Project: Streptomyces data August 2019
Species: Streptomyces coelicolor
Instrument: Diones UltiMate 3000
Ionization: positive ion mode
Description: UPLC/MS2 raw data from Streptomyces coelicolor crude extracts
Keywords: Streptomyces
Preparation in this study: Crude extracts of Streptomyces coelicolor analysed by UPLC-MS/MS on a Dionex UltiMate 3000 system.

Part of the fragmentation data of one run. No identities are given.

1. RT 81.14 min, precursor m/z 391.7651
64.927 ... 5; 91.884 ... 14; 107.900 ... 7; 112.140 ... 6; 126.044 ... 6; 174.961 ... 6; 334.190 ... 10; 345.741 ... 7; 377.247 ... 8; 389.738 ... 7; 391.764 ... 100.

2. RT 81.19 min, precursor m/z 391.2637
58.888 ... 1; 66.065 ... 1; 91.877 ... 1; 118.856 ... 1; 160.112 ... 1; 228.116 ... 1; 251.104 ... 1; 252.112 ... 1; 312.176 ... 1; 314.175 ... 4; 321.183 ... 11; 321.686 ... 3; 327.185 ... 1; 332.694 ... 1; 334.191 ... 3; 341.199 ... 2; 341.703 ... 2; 342.709 ... 1; 347.218 ... 2; 355.215 ... 3; 362.222 ... 2; 375.248 ... 3; 383.751 ... 3; 391.261 ... 100.

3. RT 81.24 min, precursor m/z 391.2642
106.992 ... 4; 220.273 ... 4; 321.183 ... 12; 391.261 ... 100.

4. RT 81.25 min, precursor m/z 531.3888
93.006 ... 3; 109.915 ... 3; 148.863 ... 4; 183.068 ... 3; 302.198 ... 4; 327.386 ... 3; 407.996 ... 3; 469.871 ... 7; 469.964 ... 18; 470.036 ... 12; 470.094 ... 8; 531.386 ... 100.

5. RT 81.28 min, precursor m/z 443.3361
93.094 ... 4; 97.993 ... 5; 198.942 ... 4; 273.226 ... 5; 302.135 ... 4; 340.973 ... 4; 392.844 ... 4; 443.335 ... 100.

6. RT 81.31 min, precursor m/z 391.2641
50.059 ... 1; 59.930 ... 1; 94.931 ... 1; 141.908 ... 1; 214.815 ... 1; 293.151 ... 1; 309.923 ... 1; 313.066 ... 1; 314.175 ... 5; 321.183 ... 11; 321.685 ... 3; 334.190 ... 3; 341.198 ... 2; 347.217 ... 3; 348.207 ... 3; 355.216 ... 1; 375.247 ... 2; 391.261 ... 100.

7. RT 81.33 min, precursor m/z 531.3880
66.057 ... 4; 97.075 ... 4; 117.977 ... 4; 147.086 ... 4; 183.165 ... 4; 302.159 ... 5; 334.826 ... 5; 436.393 ... 4; 442.170 ... 5; 445.409 ... 6; 445.714 ... 5; 451.975 ... 4; 469.840 ... 9; 469.937 ... 23; 470.013 ... 18; 470.073 ... 9; 470.125 ... 5; 482.585 ... 6; 483.668 ... 6; 485.070 ... 6; 531.387 ... 100.

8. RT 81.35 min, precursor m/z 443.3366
55.040 ... 3; 298.841 ... 4; 418.091 ... 3; 441.797 ... 3; 443.334 ... 100.

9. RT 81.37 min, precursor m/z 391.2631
314.175 ... 4; 321.184 ... 13; 321.685 ... 4; 334.191 ... 4; 341.200 ... 2; 355.215 ... 3; 369.901 ... 2; 375.250 ... 3; 391.261 ... 100.

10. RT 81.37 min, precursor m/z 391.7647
55.064 ... 2; 57.071 ... 1; 87.928 ... 2; 230.189 ... 2; 245.193 ... 2; 265.078 ... 2; 283.172 ... 4; 313.867 ... 2; 314.174 ... 3; 321.183 ... 6; 321.686 ... 8; 322.190 ... 2; 334.192 ... 4; 334.692 ... 2; 341.702 ... 4; 347.210 ... 2; 355.718 ... 3; 362.725 ... 3; 375.252 ... 2; 377.242 ... 3; 383.404 ... 2; 391.763 ... 100.

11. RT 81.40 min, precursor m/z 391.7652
57.902 ... 1; 116.088 ... 1; 226.745 ... 1; 264.113 ... 3; 283.172 ... 3; 312.682 ... 1; 314.176 ... 4; 314.678 ... 4; 321.184 ... 10; 321.686 ... 9; 334.193 ... 2; 334.696 ... 3; 341.198 ... 2; 342.204 ... 2; 342.708 ... 2; 347.218 ... 3; 355.217 ... 2; 355.718 ... 3; 375.751 ... 2; 377.249 ... 2; 384.249 ... 3; 391.763 ... 100.

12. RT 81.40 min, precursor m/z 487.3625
103.077 ... 2; 112.987 ... 2; 118.933 ... 3; 164.110 ... 3; 221.228 ... 2; 236.804 ... 3; 302.145 ... 3; 469.847 ... 2; 469.950 ... 13; 470.029 ... 11; 470.091 ... 7; 470.146 ... 5; 484.038 ... 4; 487.360 ... 100.

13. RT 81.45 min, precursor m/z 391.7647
131.833 ... 2; 210.993 ... 3; 283.173 ... 3; 314.173 ... 3; 321.183 ... 7; 321.687 ... 12; 327.184 ... 4; 334.689 ... 3; 342.202 ... 3; 347.219 ... 4; 362.726 ... 5; 391.763 ... 100.

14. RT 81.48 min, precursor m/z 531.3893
301.996 ... 3; 445.110 ... 4; 445.274 ... 4; 449.489 ... 4; 452.662 ... 3; 453.766 ... 4; 469.478 ... 3; 469.825 ... 3; 469.862 ... 5; 469.952 ... 18; 470.026 ... 13; 470.085 ... 8; 481.693 ... 5; 483.582 ... 5; 483.665 ... 4; 484.527 ... 4; 531.388 ... 100.

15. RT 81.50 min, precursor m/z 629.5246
175.087 ... 5; 210.009 ... 3; 234.223 ... 15; 373.283 ... 12; 382.092 ... 3; 387.298 ... 35; 629.524 ... 100.

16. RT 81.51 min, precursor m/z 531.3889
72.086 ... 4; 91.883 ... 5; 104.991 ... 5; 119.152 ... 5; 204.927 ... 5; 249.901 ... 5; 302.003 ... 5; 439.764 ... 6; 469.859 ... 13; 469.958 ... 22; 470.029 ... 14; 470.084 ... 11; 481.487 ... 6; 483.903 ... 6; 531.387 ... 100.

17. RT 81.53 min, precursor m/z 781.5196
79.925 ... 3; 134.099 ... 3; 168.954 ... 4; 286.247 ... 4; 308.039 ... 3; 328.756 ... 3; 532.305 ... 17; 564.334 ... 17; 619.438 ... 6; 688.551 ... 3; 723.438 ... 4; 749.489 ... 82; 749.627 ... 5; 751.463 ... 3; 766.494 ... 5; 781.516 ... 100.

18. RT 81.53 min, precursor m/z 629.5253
130.968 ... 4; 131.895 ... 4; 175.087 ... 7; 188.134 ... 4; 234.222 ... 10; 373.283 ... 13; 387.299 ... 27; 610.790 ... 4; 629.524 ... 100.

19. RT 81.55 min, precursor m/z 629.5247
52.979 ... 2; 91.884 ... 3; 123.883 ... 2; 175.088 ... 3; 182.828 ... 2; 191.845 ... 2; 196.035 ... 3; 234.222 ... 8; 373.282 ... 16; 387.298 ... 36; 629.524 ... 100.

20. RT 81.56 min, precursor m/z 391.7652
54.955 ... 1; 75.004 ... 1; 91.883 ... 2; 92.948 ... 1; 143.094 ... 1; 264.114 ... 2; 283.172 ... 2; 314.174 ... 3; 314.680 ... 2; 321.183 ... 7; 321.686 ... 8; 322.185 ... 2; 334.192 ... 3; 341.703 ... 2; 347.219 ... 2; 362.222 ... 3; 362.723 ... 2; 375.749 ... 3; 377.247 ... 3; 384.247 ... 2; 391.763 ... 100.

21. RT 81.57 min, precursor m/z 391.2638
57.071 ... 2; 74.090 ... 2; 82.098 ... 2; 157.854 ... 2; 186.111 ... 2; 221.742 ... 2; 283.171 ... 2; 314.176 ... 5; 321.182 ... 10; 321.687 ... 4; 328.189 ... 3; 334.192 ... 4; 337.742 ... 2; 338.009 ... 2; 341.199 ... 2; 355.214 ... 3; 362.220 ... 3; 375.249 ... 3; 383.748 ... 3; 391.261 ... 100.

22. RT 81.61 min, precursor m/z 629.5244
58.027 ... 5; 159.902 ... 6; 175.088 ... 5; 198.847 ... 6; 234.221 ... 15; 373.283 ... 13; 387.297 ... 39; 629.523 ... 100.

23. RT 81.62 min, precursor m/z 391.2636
91.883 ... 5; 248.941 ... 4; 321.184 ... 11; 334.190 ... 5; 341.199 ... 6; 355.211 ... 7; 391.261 ... 100.

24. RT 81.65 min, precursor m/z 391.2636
66.996 ... 2; 195.161 ... 2; 248.036 ... 2; 321.183 ... 13; 321.686 ... 5; 327.182 ... 2; 347.216 ... 2; 355.212 ... 2; 375.248 ... 2; 391.261 ... 100.

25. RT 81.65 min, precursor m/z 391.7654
64.051 ... 6; 85.026 ... 6; 305.666 ... 8; 342.200 ... 8; 377.244 ... 8; 391.764 ... 100.

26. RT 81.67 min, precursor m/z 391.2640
56.911 ... 1; 91.883 ... 1; 169.790 ... 1; 251.106 ... 1; 252.110 ... 1; 312.178 ... 1; 314.177 ... 3; 320.175 ... 1; 321.183 ... 11; 321.688 ... 3; 328.191 ... 3; 334.191 ... 3; 341.198 ... 2; 347.217 ... 2; 348.207 ... 2; 355.216 ... 2; 362.223 ... 2; 375.247 ... 1; 383.749 ... 2; 391.261 ... 100.

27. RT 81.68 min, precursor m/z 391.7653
67.905 ... 4; 71.078 ... 4; 314.177 ... 5; 321.183 ... 7; 321.683 ... 9; 355.715 ... 6; 391.763 ... 100.

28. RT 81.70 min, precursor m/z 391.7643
66.980 ... 2; 91.877 ... 5; 314.679 ... 4; 321.184 ... 12; 321.685 ... 8; 322.188 ... 5; 377.250 ... 3; 391.763 ... 100.

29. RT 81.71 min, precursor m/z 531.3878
74.069 ... 5; 83.030 ... 6; 92.072 ... 6; 119.075 ... 7; 448.762 ... 8; 469.940 ... 45; 470.006 ... 17; 470.739 ... 9; 483.236 ... 10; 531.386 ... 100.

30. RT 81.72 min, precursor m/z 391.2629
51.896 ... 2; 208.976 ... 2; 252.248 ... 3; 321.184 ... 10; 321.685 ... 3; 328.187 ... 3; 343.903 ... 3; 362.221 ... 6; 377.053 ... 3; 391.261 ... 100.

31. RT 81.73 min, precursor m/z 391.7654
53.056 ... 4; 105.012 ... 4; 113.985 ... 4; 321.184 ... 8; 321.685 ... 11; 391.763 ... 100.

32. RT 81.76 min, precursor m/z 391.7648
70.079 ... 4; 91.878 ... 9; 277.007 ... 5; 312.296 ... 5; 327.183 ... 5; 372.908 ... 4; 391.763 ... 100.

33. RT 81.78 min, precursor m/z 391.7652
57.988 ... 5; 84.943 ... 6; 107.085 ... 7; 149.023 ... 26; 154.955 ... 9; 264.113 ... 7; 278.284 ... 7; 321.184 ... 8; 321.683 ... 10; 391.763 ... 100.

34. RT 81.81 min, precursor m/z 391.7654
52.948 ... 2; 57.071 ... 9; 71.086 ... 6; 76.941 ... 2; 91.883 ... 5; 149.023 ... 58; 167.034 ... 4; 194.832 ... 2; 283.170 ... 3; 321.183 ... 8; 321.685 ... 4; 322.188 ... 4; 384.253 ... 3; 391.763 ... 100.

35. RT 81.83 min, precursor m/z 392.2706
57.071 ... 3; 83.906 ... 3; 103.992 ... 3; 149.023 ... 14; 150.027 ... 5; 152.822 ... 3; 264.113 ... 5; 326.200 ... 3; 392.269 ... 100.

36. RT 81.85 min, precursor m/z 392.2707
57.071 ... 2; 60.917 ... 2; 71.086 ... 3; 134.094 ... 2; 149.023 ... 19; 150.026 ... 7; 264.114 ... 6; 279.138 ... 3; 321.686 ... 2; 324.361 ... 2; 366.037 ... 2; 377.246 ... 5; 392.269 ... 100.

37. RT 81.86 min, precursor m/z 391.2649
57.071 ... 9; 71.086 ... 13; 149.023 ... 100; 167.034 ... 7; 314.175 ... 3; 321.182 ... 9; 321.686 ... 3; 334.191 ... 2; 341.198 ... 2; 347.217 ... 3; 348.207 ... 2; 355.215 ... 3; 391.261 ... 97.

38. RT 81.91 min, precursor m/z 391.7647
82.958 ... 4; 100.882 ... 4; 149.023 ... 16; 264.113 ... 8; 314.172 ... 5; 321.184 ... 7; 321.684 ... 16; 334.693 ... 4; 377.247 ... 9; 391.763 ... 100.

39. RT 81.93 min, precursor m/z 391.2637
149.023 ... 5; 265.840 ... 3; 283.175 ... 4; 321.184 ... 16; 321.685 ... 3; 347.215 ... 3; 391.261 ... 100.

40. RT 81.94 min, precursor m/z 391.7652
55.012 ... 5; 105.880 ... 5; 108.064 ... 6; 389.361 ... 7; 391.763 ... 100.

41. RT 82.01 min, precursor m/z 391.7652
70.053 ... 3; 91.883 ... 7; 264.963 ... 3; 314.175 ... 5; 321.184 ... 10; 321.685 ... 12; 334.692 ... 4; 355.215 ... 4; 377.244 ... 10; 391.763 ... 100.

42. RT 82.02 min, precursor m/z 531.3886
50.895 ... 6; 62.984 ... 6; 64.949 ... 5; 76.932 ... 6; 96.046 ... 6; 158.999 ... 6; 212.774 ... 7; 278.747 ... 6; 439.950 ... 6; 443.847 ... 7; 449.446 ... 8; 455.541 ... 6; 468.461 ... 7; 469.918 ... 33; 469.996 ... 22; 470.060 ... 14; 479.688 ... 8; 483.079 ... 9; 531.388 ... 100.

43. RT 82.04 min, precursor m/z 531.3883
56.066 ... 4; 57.945 ... 3; 83.043 ... 4; 278.232 ... 4; 301.751 ... 5; 325.806 ... 4; 403.209 ... 5; 407.903 ... 4; 450.958 ... 5; 456.301 ... 5; 469.861 ... 7; 469.954 ... 19; 470.028 ... 17; 470.084 ... 9; 470.139 ... 8; 485.014 ... 5; 485.092 ... 6; 531.387 ... 100.

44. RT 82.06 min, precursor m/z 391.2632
321.183 ... 10; 347.216 ... 3; 355.214 ... 5; 391.261 ... 100.

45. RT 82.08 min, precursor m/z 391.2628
149.024 ... 2; 218.847 ... 2; 266.731 ... 2; 314.176 ... 3; 321.184 ... 11; 321.687 ... 2; 347.216 ... 2; 391.261 ... 100.

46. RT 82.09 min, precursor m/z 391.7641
58.897 ... 4; 121.122 ... 6; 264.113 ... 11; 321.184 ... 12; 321.684 ... 9; 377.245 ... 10; 391.763 ... 100.

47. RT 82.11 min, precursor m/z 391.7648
91.878 ... 5; 314.678 ... 8; 321.183 ... 10; 321.686 ... 10; 377.247 ... 8; 391.763 ... 100.

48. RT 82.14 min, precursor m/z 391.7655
54.040 ... 3; 283.171 ... 4; 314.177 ... 4; 315.179 ... 3; 321.183 ... 10; 321.683 ... 8; 334.189 ... 8; 347.722 ... 6; 377.245 ... 7; 391.763 ... 100.

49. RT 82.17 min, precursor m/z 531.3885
57.929 ... 4; 69.958 ... 3; 83.964 ... 4; 115.943 ... 4; 119.066 ... 4; 189.953 ... 5; 301.669 ... 5; 343.392 ... 5; 433.809 ... 4; 452.346 ... 5; 469.861 ... 13; 469.957 ... 19; 470.029 ... 13; 470.085 ... 9; 480.497 ... 7; 483.354 ... 6; 531.387 ... 100.

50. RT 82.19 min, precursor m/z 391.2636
58.057 ... 2; 265.725 ... 3; 312.175 ... 4; 314.175 ... 7; 321.183 ... 11; 321.687 ... 4; 327.183 ... 3; 329.708 ... 3; 334.191 ... 3; 342.202 ... 3; 347.218 ... 5; 348.208 ... 4; 355.213 ... 4; 391.261 ... 100.

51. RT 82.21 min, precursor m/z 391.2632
51.061 ... 1; 62.063 ... 1; 139.025 ... 2; 148.905 ... 2; 314.175 ... 3; 321.183 ... 11; 321.688 ... 4; 334.192 ... 5; 341.704 ... 2; 347.216 ... 2; 348.209 ... 2; 355.214 ... 3; 362.222 ... 2; 375.251 ... 2; 391.261 ... 100.
